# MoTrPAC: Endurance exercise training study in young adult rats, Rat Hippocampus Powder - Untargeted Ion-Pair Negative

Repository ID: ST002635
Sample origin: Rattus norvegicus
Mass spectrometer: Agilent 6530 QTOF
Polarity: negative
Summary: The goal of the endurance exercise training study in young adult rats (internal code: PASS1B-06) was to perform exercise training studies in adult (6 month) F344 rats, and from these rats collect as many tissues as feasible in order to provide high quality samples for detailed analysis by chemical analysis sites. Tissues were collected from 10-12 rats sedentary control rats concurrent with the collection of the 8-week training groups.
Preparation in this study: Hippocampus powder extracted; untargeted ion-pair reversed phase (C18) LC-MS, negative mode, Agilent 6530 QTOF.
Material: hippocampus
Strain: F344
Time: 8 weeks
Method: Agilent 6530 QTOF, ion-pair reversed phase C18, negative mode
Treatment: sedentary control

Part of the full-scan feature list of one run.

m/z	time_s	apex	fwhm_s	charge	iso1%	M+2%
401.338	776	1.3e3	19	-	-	-
636.020	776	1.2e3	17	-	-	-
617.048	776	1.0e3	10	-	-	-
727.032	777	1.7e3	23	-	-	-
545.026	777	1.4e3	36	-	-	-
513.995	777	9.9e2	41	-	-	-
607.030	778	1.1e3	15	-	-	-
565.027	778	1.1e3	7	-	-	-
938.139	778	9.8e2	6	-	-	-
613.030	779	1.6e3	18	-	-	-
571.038	779	1.4e3	17	-	-	-
657.041	779	1.3e3	5	-	-	-
725.023	779	1.2e3	16	-	-	-
739.056	779	1.1e3	9	-	-	-
749.051	779	1.0e3	14	-	-	-
161.913	779	1.0e3	10	-	-	-
839.021	779	9.8e2	7	-	-	-
558.328	780	2.6e3	5	1	33	-
649.040	780	1.6e3	13	-	-	-
555.353	780	1.5e3	6	1	38	-
765.044	780	1.4e3	11	-	-	-
733.039	780	1.4e3	7	-	-	-
143.992	780	1.3e3	40	-	-	-
609.042	780	1.2e3	9	-	-	-
665.038	780	1.2e3	13	-	-	-
575.030	780	1.2e3	14	-	-	-
769.057	780	1.2e3	13	-	-	-
799.051	780	1.0e3	10	-	-	-
551.031	781	1.5e3	22	1	39	-
637.049	781	1.5e3	8	-	-	-
823.044	781	1.2e3	11	-	-	-
428.276	781	1.2e3	9	-	-	-
591.041	781	1.1e3	7	-	-	-
811.057	781	1.1e3	11	-	-	-
755.044	782	1.5e3	9	-	-	-
581.017	782	1.2e3	8	-	-	-
775.054	782	1.1e3	11	-	-	-
633.036	783	1.9e3	18	-	-	-
669.040	783	1.2e3	11	-	-	-
745.036	783	1.2e3	9	-	-	-
647.030	784	1.8e3	16	-	-	-
739.041	784	1.7e3	22	-	-	-
575.022	784	1.3e3	8	-	-	-
731.028	784	1.3e3	7	-	-	-
735.042	784	1.2e3	9	-	-	-
542.333	784	1.2e3	8	-	-	-
603.046	784	1.2e3	15	-	-	-
817.053	784	1.0e3	4	-	-	-
642.040	784	1.0e3	16	-	-	-
719.051	785	1.8e3	11	-	-	-
663.032	785	1.6e3	16	-	-	-
677.037	785	1.6e3	22	-	-	-
777.022	785	1.5e3	9	-	-	-
603.031	785	1.3e3	10	-	-	-
771.042	785	1.3e3	23	-	-	-
385.271	785	1.3e3	6	-	-	-
919.033	785	1.1e3	9	-	-	-
569.023	785	1.1e3	15	-	-	-
557.028	785	1.0e3	22	-	-	-
595.032	786	1.6e3	30	-	-	-
615.043	786	1.5e3	19	-	-	-
611.036	786	1.4e3	21	-	-	-
715.034	786	1.4e3	12	-	-	-
869.051	786	1.1e3	10	-	-	-
251.096	786	1.0e3	4	-	-	-
665.047	787	1.9e3	11	-	-	-
701.049	787	1.5e3	9	-	-	-
589.031	787	1.5e3	28	-	-	-
655.037	787	1.5e3	5	-	-	-
721.035	787	1.4e3	16	-	-	-
753.036	787	1.3e3	18	-	-	-
577.040	787	1.1e3	7	-	-	-
871.052	787	1.0e3	11	-	-	-
375.180	788	2.8e3	5	-	-	-
685.033	788	1.4e3	16	-	-	-
891.051	788	1.3e3	17	-	-	-
547.020	788	1.0e3	11	-	-	-
356.172	789	3.3e3	7	-	-	-
378.155	789	3.2e3	7	-	-	-
293.176	789	3.2e3	5	-	-	-
743.041	789	1.6e3	11	-	-	-
597.037	789	1.3e3	9	-	-	-
913.039	789	1.2e3	9	-	-	-
680.036	789	1.1e3	11	-	-	-
704.044	789	1.0e3	9	-	-	-
675.032	790	1.9e3	25	-	-	-
689.035	790	1.7e3	21	-	-	-
681.033	790	1.6e3	25	-	-	-
767.045	790	1.6e3	21	-	-	-
457.182	790	1.5e3	6	-	-	-
591.040	790	1.3e3	6	-	-	-
685.044	790	1.3e3	17	-	-	-
853.039	790	1.2e3	17	-	-	-
945.048	790	1.1e3	16	-	-	-
734.045	790	1.1e3	23	-	-	-
399.323	790	1.0e3	11	-	-	-
807.033	791	1.6e3	7	-	-	-
629.035	791	1.4e3	26	-	-	-
587.031	791	1.2e3	6	-	-	-
699.036	792	1.6e3	26	-	-	-
